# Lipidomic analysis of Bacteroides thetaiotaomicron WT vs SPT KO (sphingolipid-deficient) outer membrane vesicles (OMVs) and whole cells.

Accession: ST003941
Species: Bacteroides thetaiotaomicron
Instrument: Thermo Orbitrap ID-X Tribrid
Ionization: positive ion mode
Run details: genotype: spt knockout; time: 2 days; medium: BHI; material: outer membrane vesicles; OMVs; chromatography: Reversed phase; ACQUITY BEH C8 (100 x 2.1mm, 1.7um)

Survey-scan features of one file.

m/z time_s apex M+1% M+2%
499.753 156 8.0e4 47 -
284.139 157 6.5e4 - -
489.315 157 5.9e4 46 -
520.333 157 3.4e5 23 4
853.413 157 6.7e4 91 -
861.926 157 1.6e5 101 -
446.274 157 5.7e4 53 -
222.112 157 5.6e4 - -
344.254 158 8.6e4 17 -
578.338 158 5.9e4 29 -
566.312 160 2.2e5 58 -
292.248 160 1.7e5 17 -
511.327 160 6.2e4 43 -
564.359 161 2.8e5 25 -
226.141 161 5.6e4 - -
567.314 161 5.4e4 - -
833.416 162 6.0e4 83 -
333.121 162 1.3e5 26 -
311.139 163 7.0e4 22 -
275.241 163 6.2e4 - -
608.385 164 1.7e5 28 -
288.253 164 1.2e5 - -
256.227 165 1.3e5 - -
489.275 166 5.3e4 49 -
545.798 167 5.7e4 52 -
652.412 167 1.1e5 38 -
656.357 167 7.9e4 75 -
696.438 170 6.6e4 41 -
884.455 170 1.1e5 49 -
286.238 171 1.1e5 - -
439.292 171 9.3e4 21 14
321.131 172 1.3e5 18 -
740.464 172 6.0e4 26 -
402.250 173 5.2e4 22 -
577.303 174 1.2e5 46 -
588.294 174 5.8e4 56 -
322.259 174 5.0e4 - -
256.227 174 1.7e5 16 -
318.264 176 1.9e5 19 -
819.461 176 2.2e5 - -
300.253 176 5.4e4 15 -
267.114 178 7.0e4 - -
445.288 178 5.1e4 33 -
582.629 179 5.1e4 87 -
265.097 180 2.7e5 18 -
301.098 180 1.1e5 12 -
467.301 180 8.1e4 47 -
575.316 180 7.9e4 26 -
243.120 180 2.1e5 8 -
322.153 180 2.2e5 16 -
300.171 180 6.8e4 - -
356.218 181 1.5e5 - -
489.314 181 1.0e5 46 -
398.239 181 7.0e4 19 -
318.264 182 1.8e5 17 -
804.910 182 5.5e4 80 -
323.206 183 2.1e5 - -
511.328 183 9.1e4 - -
641.330 183 6.8e4 36 -
821.441 183 1.8e5 52 11
533.341 184 5.9e4 48 -
270.243 184 2.4e5 19 -
302.269 184 1.8e5 18 -
239.070 184 4.9e4 - -
820.457 184 1.7e5 51 13
390.203 184 5.3e4 - -
345.188 184 5.2e4 - -
269.126 185 2.8e5 16 -
247.144 185 2.2e5 19 -
539.261 185 6.1e4 35 -
554.319 186 5.9e4 26 -
658.324 186 1.6e5 68 -
778.418 186 5.6e4 96 -
353.145 187 5.6e4 31 -
384.259 187 8.7e4 22 -
367.233 188 7.4e4 19 -
331.209 188 6.4e4 - -
304.248 188 5.3e4 18 -
679.379 188 1.6e5 33 11
270.243 188 1.4e5 - -
816.947 188 4.9e4 77 -
243.120 188 2.8e5 11 4
739.855 188 8.3e4 77 -
613.335 188 6.2e4 80 -
487.255 189 1.5e5 30 -
336.274 189 6.7e4 27 -
254.173 190 2.0e5 13 -
356.137 190 8.9e4 27 -
456.280 190 6.5e4 16 -
332.280 190 8.2e4 26 -
257.136 190 8.0e4 - -
222.146 190 5.7e4 - -
300.253 190 4.9e4 - -
412.254 191 5.3e4 18 -
303.120 192 9.3e4 19 -
500.307 192 7.1e4 27 -
625.315 192 1.1e5 69 -
584.308 192 6.1e4 31 -
828.927 192 2.6e5 95 -
738.896 192 6.2e4 59 -
455.189 193 2.8e5 21 -
491.260 193 9.0e4 34 -
837.441 193 5.8e4 98 -
420.259 193 5.3e4 - -
360.192 193 6.2e4 - -
331.209 193 5.9e4 - -
725.420 193 5.6e4 31 -
388.235 194 1.5e5 26 -
375.192 194 8.8e4 24 -
410.216 194 5.6e4 - -
699.364 194 5.2e4 100 -
254.223 194 9.9e4 - -
442.301 194 1.8e5 29 -
470.296 194 8.6e4 27 -
236.168 194 5.7e4 - -
410.275 194 5.3e4 - -
562.822 195 1.9e5 55 -
466.228 195 1.7e5 20 -
561.285 195 1.1e5 59 -
449.202 195 1.1e5 - -
471.184 195 7.9e4 - -
588.359 195 5.8e4 27 -
464.286 195 1.1e5 23 -
255.076 195 5.5e4 - -
809.775 196 5.3e4 123 -
454.301 196 1.9e5 19 -
514.322 196 1.5e5 21 -
577.808 196 1.1e5 64 -
284.258 196 2.3e5 21 -
316.285 196 1.7e5 19 -
558.349 197 1.7e5 26 -
266.173 197 1.3e5 - -
508.312 197 1.2e5 20 -
257.136 197 6.2e4 - -
498.327 197 3.3e5 24 -
249.196 197 6.8e4 - -
602.375 198 1.5e5 31 -
552.338 198 1.4e5 23 -
560.364 198 5.0e4 - -
498.300 198 2.3e5 56 -
784.939 198 5.7e4 78 -
509.291 198 5.4e4 47 -
995.593 198 5.0e4 100 -
646.401 199 1.6e5 34 -
596.364 199 1.1e5 28 -
1006.536 199 2.5e5 59 19
398.275 199 2.3e5 19 -
381.248 199 1.9e5 21 -
690.427 199 1.3e5 34 -
227.175 199 8.6e4 - -
811.428 199 5.6e4 74 -
630.406 200 3.3e5 32 8
399.178 200 3.2e5 22 -
362.160 200 2.9e5 22 -
734.454 200 7.1e4 43 23
236.072 200 5.8e4 - -
367.115 200 5.2e4 24 -
394.222 200 5.0e4 23 -
640.391 200 1.0e5 33 -
337.198 200 8.1e4 - -
800.467 200 7.2e4 44 -
333.100 200 5.5e4 - -
674.432 201 3.1e5 45 8
346.295 201 6.6e4 - -
442.301 201 2.7e5 20 -
711.904 201 2.3e5 67 -
483.769 201 1.7e5 51 -
983.556 201 1.6e5 59 20
988.512 201 8.4e4 70 -
684.417 201 7.5e4 - -
502.742 201 6.5e4 53 -
425.275 201 5.9e4 25 -
513.733 201 5.4e4 42 -
718.459 201 1.6e5 39 9
308.222 201 1.6e5 - -
794.511 202 1.6e5 39 14
762.485 202 6.0e4 - -
728.443 202 4.9e4 - -
257.136 202 1.5e5 - -
366.107 202 7.5e4 - -
236.162 203 2.5e5 - -
345.085 203 7.4e4 - -
371.062 203 5.5e4 - -
229.180 203 5.0e4 - -
685.428 203 2.3e5 37 10
389.251 203 8.1e4 - -
535.239 203 6.1e4 29 -
426.074 203 5.6e4 - -
261.110 203 2.1e5 14 -
744.915 204 2.3e5 84 -
241.141 204 1.1e5 - -
557.221 204 9.4e4 - -
728.379 204 6.8e4 69 -
418.140 204 5.6e4 - -
359.101 204 5.0e4 - -
357.189 204 7.0e4 - -
352.233 204 5.3e4 - -
472.151 205 1.3e5 23 -
238.178 205 9.7e4 15 -
268.238 205 1.7e5 18 -
406.186 205 1.2e5 21 -
300.074 205 9.4e4 - -
351.238 206 9.8e4 17 -
968.557 206 8.1e4 58 -
356.280 206 7.2e4 29 -
484.782 206 7.1e4 64 -
316.285 206 3.2e5 19 -
699.408 206 1.4e5 39 -
368.264 206 1.2e5 15 -
330.300 206 1.2e5 23 -
298.274 206 1.2e5 22 -
941.036 206 1.0e5 115 -
396.259 206 7.8e4 24 -
293.085 207 1.6e5 - -
280.188 207 1.4e5 17 -
227.070 207 8.1e4 - -
632.422 207 6.0e4 - -
752.943 207 5.2e4 86 -
473.272 207 1.2e5 24 -
227.212 207 1.1e5 - -
341.194 207 5.4e4 - -
369.071 208 5.9e4 - -
328.285 208 9.1e4 21 -
809.964 208 5.5e4 78 -
249.055 208 5.4e4 - -
395.168 208 5.1e4 - -
373.186 209 2.3e5 21 -
258.243 209 5.7e4 - -
360.311 209 1.9e5 20 -
583.827 209 1.1e5 52 -
390.212 209 7.3e4 - -
307.096 209 6.4e4 - -
676.448 209 5.3e4 - -
643.257 209 1.6e5 32 -
393.285 209 5.0e4 - -
456.317 210 2.0e5 27 -
566.281 210 1.1e5 47 -
836.975 211 6.1e4 97 -
358.228 211 6.0e4 - -
501.267 211 1.7e5 29 -
292.227 211 7.1e4 - -
258.206 212 1.5e5 - -
208.170 212 9.5e4 - -
273.206 212 6.3e4 - -
241.180 212 5.0e4 - -
244.191 212 1.8e5 - -
314.117 212 8.6e4 - -
240.196 212 7.8e4 - -
259.190 212 5.5e4 - -
348.311 212 4.8e4 - -
334.201 213 1.5e5 23 -
211.169 213 2.6e5 14 -
298.178 213 1.2e5 - -
544.369 213 8.6e4 - -
346.908 213 8.5e4 - -
588.396 213 8.3e4 - -
399.236 213 7.9e4 - -
909.933 213 7.2e4 - -
315.178 213 6.2e4 - -
891.946 213 5.4e4 90 -
387.274 213 4.9e4 - -
883.963 213 3.1e5 106 -
425.311 213 2.2e5 24 -
229.180 213 9.7e4 - -
632.422 213 9.1e4 - -
894.953 213 9.0e4 54 -
255.159 213 8.2e4 - -
385.218 213 8.0e4 - -
324.952 213 7.4e4 - -
496.898 213 6.8e4 - -
580.312 213 6.7e4 71 -
488.900 213 6.5e4 - -
382.280 213 5.3e4 - -
386.327 213 5.0e4 - -
404.337 214 2.1e5 25 -
312.290 214 1.1e5 - -
441.189 214 8.4e4 - -
480.259 214 8.0e4 - -
487.288 214 6.4e4 - -
898.941 214 5.9e4 139 -
307.100 214 5.5e4 - -
432.896 214 5.2e4 - -
586.379 214 5.1e4 - -
436.233 214 4.9e4 - -
330.300 214 3.2e5 24 -
729.294 214 2.9e5 44 -
297.076 214 1.3e5 - -
765.365 214 1.1e5 35 -
372.244 214 7.7e4 - -
676.448 214 6.5e4 - -
652.318 215 2.5e5 37 -
602.411 215 2.0e5 30 -
657.273 215 5.9e4 - -
882.433 215 3.0e5 44 17
287.185 215 1.7e5 15 -
580.297 215 7.4e4 - -
309.167 215 2.1e5 16 -
646.437 215 1.9e5 32 -
374.327 215 1.2e5 26 -
690.464 215 9.2e4 28 -
342.300 215 7.5e4 - -
252.193 215 7.2e4 - -
570.385 215 5.1e4 - -
427.209 216 3.2e5 23 -
451.230 216 2.5e5 22 -
426.306 216 2.3e5 23 -
294.204 216 1.5e5 20 -
429.248 216 1.4e5 25 -
300.157 216 8.1e4 - -
398.311 216 6.0e4 - -
411.238 216 6.0e4 - -
262.178 216 5.8e4 - -
311.185 216 5.1e4 - -
529.262 216 2.2e5 29 -
354.212 216 9.4e4 - -
223.133 216 9.4e4 - -
534.255 216 8.4e4 31 -
371.239 216 7.5e4 - -
233.154 216 5.9e4 - -
237.233 216 5.7e4 - -
524.307 216 4.9e4 - -
243.084 217 6.3e4 - -
418.244 217 5.1e4 - -
427.231 217 5.0e4 - -
449.253 217 4.9e4 - -
471.235 217 4.9e4 - -
401.241 217 9.9e4 - -
243.099 217 8.0e4 - -
272.258 217 7.9e4 - -
582.385 217 6.9e4 - -
379.195 217 6.5e4 - -
510.306 217 2.9e5 30 -
514.359 217 1.4e5 36 -
257.222 217 1.1e5 - -
241.086 217 7.7e4 - -
317.136 217 7.1e4 - -
609.388 218 2.9e5 35 8
332.162 218 2.5e5 - -
233.190 218 2.3e5 20 -
260.258 218 1.4e5 - -
277.143 218 6.0e4 - -
493.280 218 5.5e4 - -
435.235 218 5.0e4 - -
554.333 218 1.6e5 30 -
815.331 218 1.6e5 51 -
293.232 218 7.1e4 - -
508.275 218 5.4e4 - -
738.355 219 2.5e5 42 10
242.175 219 1.6e5 - -
295.227 219 1.3e5 22 -
264.157 219 5.3e4 - -
474.884 219 5.2e4 - -
237.233 219 7.1e4 - -
598.359 219 7.0e4 - -
245.201 219 6.3e4 - -
354.285 219 5.9e4 - -
348.990 219 1.7e5 - -
350.987 219 1.6e5 - -
353.230 219 1.5e5 23 -
666.333 219 9.7e4 41 -
254.994 219 5.8e4 - -
381.311 219 5.1e4 - -
558.283 220 1.8e5 63 -
325.212 220 1.1e5 19 -
259.173 220 9.2e4 - -
277.183 220 7.4e4 - -
240.196 220 6.6e4 - -
365.205 220 4.9e4 - -
437.194 220 3.0e5 - -
223.064 220 1.8e5 - -
263.056 220 1.7e5 - -
432.238 220 1.3e5 29 -
418.353 220 7.1e4 - -
281.138 220 6.4e4 - -
483.353 220 4.8e4 - -
333.167 221 2.3e5 26 -
279.217 221 1.6e5 - -
620.292 221 9.2e4 41 -
358.332 221 8.3e4 - -
326.305 221 7.3e4 - -
328.212 221 5.8e4 - -
344.316 221 2.6e5 20 -
242.211 221 9.3e4 - -
332.183 221 7.7e4 20 -
420.912 221 6.8e4 - -
295.274 221 6.3e4 - -
557.257 221 2.3e5 29 -
337.105 221 1.9e5 17 -
296.220 221 1.7e5 13 -
309.204 221 1.5e5 - -
901.368 221 1.3e5 40 -
321.227 221 5.1e4 - -
552.302 222 1.0e5 25 -
227.201 222 8.9e4 - -
346.332 222 8.9e4 27 -
824.391 222 2.5e5 39 -
269.172 222 1.1e5 - -
467.204 222 1.1e5 29 -
225.091 223 9.1e4 - -
371.241 223 9.0e4 - -
